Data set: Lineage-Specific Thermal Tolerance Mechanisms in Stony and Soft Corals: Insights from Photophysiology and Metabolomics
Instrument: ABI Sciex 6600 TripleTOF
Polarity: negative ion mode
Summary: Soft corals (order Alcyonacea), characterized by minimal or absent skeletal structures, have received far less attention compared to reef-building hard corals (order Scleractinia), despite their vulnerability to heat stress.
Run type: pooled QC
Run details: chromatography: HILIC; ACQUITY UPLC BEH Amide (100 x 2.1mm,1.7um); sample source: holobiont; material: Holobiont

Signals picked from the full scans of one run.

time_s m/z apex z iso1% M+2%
150 669.222 9.6e5 - - -
150 354.237 8.9e5 - - -
150 247.073 8.5e5 - - -
150 231.016 6.8e5 - - -
150 120.032 6.3e5 - - -
151 72.993 2.4e6 - - -
151 812.583 2.3e6 1 49 -
151 181.062 1.9e6 - - -
151 185.011 1.4e6 - - -
151 183.016 1.2e6 - - -
151 193.087 1.1e6 - - -
151 334.105 9.4e5 - - -
151 768.553 9.3e5 - - -
151 174.993 8.0e5 - - -
151 281.089 7.6e5 - - -
152 135.020 1.2e7 - - -
152 301.218 5.2e6 1 24 -
152 869.604 3.0e6 - - -
152 886.619 2.6e6 1 59 -
152 145.051 1.3e6 - - -
152 484.194 1.1e6 - - -
152 467.242 9.7e5 - - -
152 183.993 8.8e5 - - -
152 155.021 7.7e5 - - -
152 953.527 7.3e5 - - -
152 141.005 6.5e5 - - -
152 85.001 6.0e5 - - -
152 955.543 1.0e7 - - -
152 782.535 7.1e6 1 44 16
152 699.360 6.6e6 1 38 -
152 415.146 2.7e6 - - -
152 725.211 2.5e6 1 61 -
152 1017.579 2.4e6 - - -
152 681.350 1.2e6 - - -
152 469.294 1.2e6 - - -
152 547.473 1.1e6 - - -
152 533.458 1.0e6 - - -
152 186.008 9.1e5 - - -
152 311.223 8.3e5 - - -
153 99.009 7.1e6 - - -
153 397.136 5.2e6 1 20 -
153 342.034 4.8e6 1 22 -
153 342.265 3.4e6 - - -
153 571.280 2.9e6 1 34 -
153 1000.563 2.3e6 1 60 -
153 199.988 2.2e6 - - -
153 115.030 1.9e6 - - -
153 174.041 1.7e6 - - -
153 142.041 1.6e6 - - -
153 159.020 1.6e6 - - -
153 798.528 1.3e6 - - -
153 186.031 1.2e6 - - -
153 549.489 1.2e6 - - -
153 246.062 1.1e6 - - -
153 865.510 1.0e6 - - -
153 126.031 8.9e5 - - -
153 374.157 8.8e5 - - -
153 555.241 8.7e5 - - -
153 810.567 8.4e5 - - -
153 110.940 8.0e5 - - -
153 943.543 7.9e5 - - -
153 114.934 7.2e5 - - -
154 205.062 8.1e6 1 13 -
154 399.141 7.1e6 1 20 -
154 204.051 6.6e6 - - -
154 929.527 6.5e6 1 64 -
154 627.285 6.1e6 1 35 -
154 673.345 4.6e6 1 34 26
154 267.047 4.0e6 - - -
154 286.042 3.9e6 - - -
154 418.021 3.2e6 - - -
154 320.053 2.7e6 - - -
154 509.290 2.3e6 - - -
154 521.458 2.2e6 - - -
154 163.051 1.8e6 - - -
154 402.043 1.7e6 - - -
154 311.296 1.7e6 - - -
154 449.232 1.6e6 - - -
154 535.474 1.6e6 - - -
154 133.004 1.5e6 - - -
154 254.055 1.5e6 - - -
154 551.505 1.5e6 - - -
154 126.020 1.4e6 - - -
154 394.126 1.4e6 - - -
154 269.078 1.3e6 - - -
154 637.288 1.2e6 - - -
154 989.551 1.2e6 - - -
154 206.046 1.2e6 - - -
154 277.217 1.1e6 - - -
154 555.228 1.1e6 - - -
154 178.051 1.1e6 - - -
154 346.063 1.0e6 - - -
154 839.496 8.5e5 - - -
154 1013.546 8.0e5 - - -
154 173.058 6.8e5 - - -
154 931.542 1.3e7 1 55 -
154 120.009 1.2e7 - - -
154 112.040 8.9e6 - - -
154 308.089 8.9e6 - - -
154 166.051 6.9e6 - - -
154 275.202 5.2e6 1 19 -
154 294.073 4.8e6 - - -
154 191.046 3.8e6 - - -
154 537.489 3.7e6 1 47 -
154 167.036 3.4e6 - - -
154 812.243 2.9e6 1 80 38
154 283.264 2.6e6 - - -
154 237.088 2.4e6 - - -
154 177.031 2.2e6 - - -
154 223.073 2.0e6 - - -
154 119.025 2.0e6 - - -
154 227.056 1.9e6 - - -
154 154.051 1.8e6 - - -
154 279.099 1.7e6 - - -
154 223.036 1.6e6 - - -
154 181.033 1.6e6 - - -
154 189.067 1.4e6 - - -
154 210.060 1.4e6 - - -
154 171.068 1.4e6 - - -
154 323.089 1.4e6 - - -
154 213.077 1.3e6 - - -
154 158.036 1.2e6 - - -
154 234.078 1.1e6 - - -
154 152.035 1.1e6 - - -
154 192.031 1.1e6 - - -
154 221.057 1.1e6 - - -
154 960.571 1.1e6 - - -
154 391.262 1.0e6 - - -
154 74.004 1.0e6 - - -
154 177.067 1.0e6 - - -
154 279.233 9.8e5 - - -
154 401.157 9.7e5 - - -
154 136.023 9.3e5 - - -
154 92.014 8.5e5 - - -
154 98.036 8.4e5 - - -
154 179.046 8.2e5 - - -
154 253.218 7.6e5 - - -
154 281.249 7.2e5 - - -
154 146.036 6.8e5 - - -
155 523.474 4.2e6 1 39 -
155 284.125 3.4e6 - - -
155 225.055 2.4e6 - - -
155 257.114 2.2e6 - - -
155 655.334 1.5e6 - - -
155 246.008 1.2e6 - - -
155 465.299 1.1e6 - - -
155 86.001 7.4e5 - - -
156 483.274 6.7e6 - - -
156 509.458 6.5e6 1 35 -
156 184.010 6.2e6 - - -
156 237.056 5.6e6 - - -
156 78.919 3.6e6 - - -
156 171.103 3.6e6 - - -
156 312.073 3.4e6 - - -
156 129.056 2.6e6 - - -
156 182.050 2.3e6 - - -
156 166.015 1.9e6 - - -
156 197.022 1.9e6 - - -
156 268.083 1.6e6 - - -
156 126.056 1.3e6 - - -
156 233.057 1.2e6 - - -
156 222.041 8.0e5 - - -
156 151.026 5.9e5 - - -
156 226.072 1.1e7 1 13 -
156 481.258 1.1e7 1 24 -
156 254.071 1.0e7 1 9 -
156 194.050 5.3e6 - - -
156 495.443 4.2e6 1 41 -
156 330.083 4.1e6 - - -
156 607.184 3.5e6 1 51 -
156 128.072 2.7e6 - - -
156 507.442 2.2e6 1 39 -
156 1018.587 1.5e6 - - -
156 479.411 1.3e6 - - -
156 650.190 1.2e6 - - -
156 225.077 9.4e5 - - -
156 139.040 7.9e5 - - -
156 701.367 7.5e5 - - -
157 89.015 8.4e6 - - -
157 535.305 7.0e6 - - -
157 956.546 6.9e6 - - -
157 462.299 5.4e6 1 29 -
157 96.960 5.1e6 - - -
157 481.427 4.2e6 1 43 -
157 1015.564 2.3e6 1 62 -
157 493.427 2.0e6 - - -
157 583.317 2.0e6 - - -
157 983.576 1.7e6 1 84 -
157 218.026 1.6e6 - - -
157 467.411 1.3e6 - - -
157 155.083 9.4e5 - - -
158 178.978 1.5e6 - - -
158 110.169 1.3e6 - - -
158 194.956 1.1e6 - - -
158 364.079 1.0e6 - - -
158 634.196 8.9e5 - - -
158 230.026 6.5e6 - - -
158 1019.548 6.3e6 1 77 82
158 176.981 3.4e6 - - -
158 457.114 2.9e6 - - -
158 232.023 2.1e6 - - -
158 830.584 1.5e6 - - -
158 828.576 1.5e6 - - -
158 193.000 8.9e5 - - -
159 92.928 1.0e7 - - -
159 1005.535 6.2e6 1 60 41
159 192.959 2.9e6 - - -
159 342.119 2.4e6 - - -
159 107.502 1.6e6 - - -
159 153.869 1.6e6 - - -
159 107.278 1.4e6 - - -
159 505.158 1.1e6 - - -
159 287.223 8.0e5 - - -
160 367.115 7.2e6 - - -
160 128.892 7.2e6 - - -
160 110.170 4.8e6 - - -
160 110.281 3.0e6 - - -
160 1051.485 2.5e6 - - -
160 496.158 2.4e6 - - -
160 521.289 2.2e6 - - -
160 355.115 2.2e6 - - -
160 492.163 1.9e6 - - -
160 575.227 1.8e6 - - -
160 1049.479 1.6e6 - - -
160 1053.491 1.5e6 - - -
160 185.046 1.4e6 - - -
160 361.115 1.4e6 - - -
160 107.613 1.3e6 - - -
160 878.569 1.3e6 - - -
160 579.284 1.1e6 - - -
160 832.584 8.8e5 - - -
160 406.126 8.0e5 - - -
160 799.532 6.6e5 - - -
160 979.519 9.1e6 1 53 67
160 110.394 5.4e6 - - -
160 371.110 3.3e6 1 22 -
160 110.505 3.2e6 - - -
160 249.028 2.1e6 - - -
160 176.035 1.9e6 - - -
160 590.260 1.5e6 - - -
160 285.207 1.5e6 - - -
160 136.052 1.2e6 - - -
160 715.310 1.1e6 - - -
160 502.245 1.1e6 - - -
160 242.032 9.6e5 - - -
160 831.588 8.2e5 - - -
160 781.279 7.4e5 - - -
161 222.018 1.4e7 1 10 35
161 94.925 1.3e7 - - -
161 613.245 1.1e7 1 29 46
161 707.307 8.3e6 1 41 35
161 136.892 7.9e6 - - -
161 549.228 3.6e6 - - -
161 571.280 2.5e6 - - -
161 154.934 2.3e6 - - -
161 243.099 2.2e6 - - -
161 170.911 1.2e6 - - -
161 349.202 9.7e5 - - -
161 96.970 9.6e5 - - -
161 593.236 8.8e5 - - -
161 659.306 7.8e5 - - -
161 159.966 7.7e5 - - -
161 362.100 7.4e5 - - -
161 123.902 6.8e5 - - -
162 705.290 8.5e6 1 29 -
162 486.250 7.5e6 1 19 -
162 107.503 6.1e6 3 24 -
162 107.279 3.9e6 - - -
162 215.033 3.8e6 - - -
162 107.615 3.8e6 - - -
162 248.018 3.6e6 - - -
162 228.028 3.2e6 - - -
162 270.110 2.8e6 - - -
162 649.208 2.7e6 - - -
162 107.391 2.6e6 3 36 -
162 353.099 2.5e6 - - -
162 384.070 2.5e6 - - -
162 651.206 2.4e6 - - -
162 366.131 2.4e6 - - -
162 489.126 2.4e6 - - -
162 368.118 2.1e6 - - -
162 107.727 2.1e6 - - -
162 687.338 2.1e6 1 39 45
162 152.047 1.7e6 - - -
162 243.029 1.6e6 - - -
162 174.044 1.6e6 - - -
162 132.900 1.5e6 - - -
162 577.269 1.4e6 - - -
162 243.992 1.4e6 - - -
162 686.285 1.4e6 - - -
162 172.063 1.3e6 - - -
162 577.243 1.2e6 - - -
162 208.063 1.1e6 - - -
162 336.043 1.0e6 - - -
162 107.837 9.4e5 - - -
162 683.305 8.5e5 - - -
162 149.991 8.2e5 - - -
162 681.289 7.8e5 - - -
162 525.090 9.9e6 1 46 79
162 135.895 3.4e6 - - -
162 483.274 3.0e6 - - -
162 71.463 2.5e6 - - -
162 210.041 2.5e6 - - -
162 529.085 2.1e6 - - -
162 71.574 1.2e6 - - -
162 137.892 1.1e6 - - -
162 238.012 9.9e5 - - -
162 333.207 7.6e5 - - -
163 943.519 1.4e7 1 60 -
163 947.548 1.3e7 1 46 -
163 481.258 1.1e7 1 24 -
163 949.562 8.5e6 1 51 -
163 951.578 7.4e6 1 56 50
163 553.269 5.5e6 - - -
163 657.141 2.1e6 - - -
163 110.899 1.9e6 - - -
163 560.166 1.8e6 - - -
163 297.013 1.6e6 - - -
163 168.914 1.5e6 - - -
163 953.506 1.4e6 - - -
163 691.301 1.4e6 - - -
163 206.022 1.3e6 - - -
163 985.524 9.8e5 - - -
163 659.140 9.6e5 - - -
163 574.182 8.4e5 - - -
163 816.348 8.1e5 - - -
163 198.078 6.5e5 - - -
163 551.468 6.3e5 - - -
164 627.285 6.1e6 1 32 -
164 941.503 4.4e6 1 54 -
164 96.922 4.2e6 - - -
164 108.902 2.5e6 - - -
164 497.325 1.9e6 - - -
164 1009.527 1.8e6 1 69 -
164 1007.515 1.7e6 1 81 -
164 541.269 1.6e6 - - -
164 439.138 1.6e6 - - -
164 155.866 9.6e5 - - -
164 204.826 9.2e5 - - -
164 537.453 7.7e5 - - -
164 146.867 1.2e7 - - -
164 155.911 5.0e6 - - -
164 157.908 4.1e6 - - -
164 925.564 4.0e6 1 45 42
164 919.519 1.3e6 1 49 -
164 159.906 1.1e6 - - -
164 135.045 9.3e5 - - -
164 171.103 7.6e5 - - -
164 268.801 6.4e5 - - -
164 173.058 6.2e5 - - -
164 205.037 5.9e5 - - -
164 1028.527 5.8e5 - - -
165 923.549 4.2e6 1 46 -
165 921.535 3.3e6 1 52 -
165 170.024 1.9e6 - - -
165 483.309 1.2e6 - - -
165 265.058 1.1e6 - - -
165 423.934 6.6e5 - - -
166 106.041 5.9e6 - - -
166 1025.523 2.6e6 1 63 51
166 1023.510 2.1e6 1 57 -
166 983.512 1.1e6 - - -
166 329.234 1.1e6 - - -
166 981.497 8.8e5 1 64 -
166 425.933 7.1e5 - - -
166 162.056 6.5e5 - - -
166 369.228 5.8e5 - - -
166 172.021 5.8e5 - - -
166 246.021 8.3e6 - - -
166 505.300 3.6e6 1 36 -
166 401.157 2.7e6 - - -
166 469.294 2.4e6 - - -
166 583.317 1.7e6 - - -
166 497.077 1.5e6 - - -
166 495.080 1.4e6 - - -
166 340.115 1.2e6 - - -
166 899.548 8.7e5 - - -
166 373.275 7.7e5 - - -
166 660.462 6.3e5 - - -
167 581.301 8.3e6 1 32 -
167 335.223 1.3e6 - - -
167 327.218 1.2e6 - - -
167 471.921 9.1e5 - - -
167 710.454 9.0e5 - - -
167 897.535 6.8e5 - - -
168 144.870 1.2e7 - - -
168 363.983 4.0e6 - - -
168 191.046 2.0e6 - - -
168 365.980 1.8e6 - - -
168 466.149 1.8e6 - - -
168 306.037 1.1e6 - - -
168 298.057 1.1e6 - - -
168 133.004 7.5e5 - - -
168 126.987 7.4e5 - - -
168 999.507 1.7e6 1 51 60
168 579.285 9.6e5 - - -
168 997.492 8.8e5 - - -
168 218.914 6.2e5 - - -
169 243.062 1.1e7 - - -
169 417.152 5.5e6 1 16 -
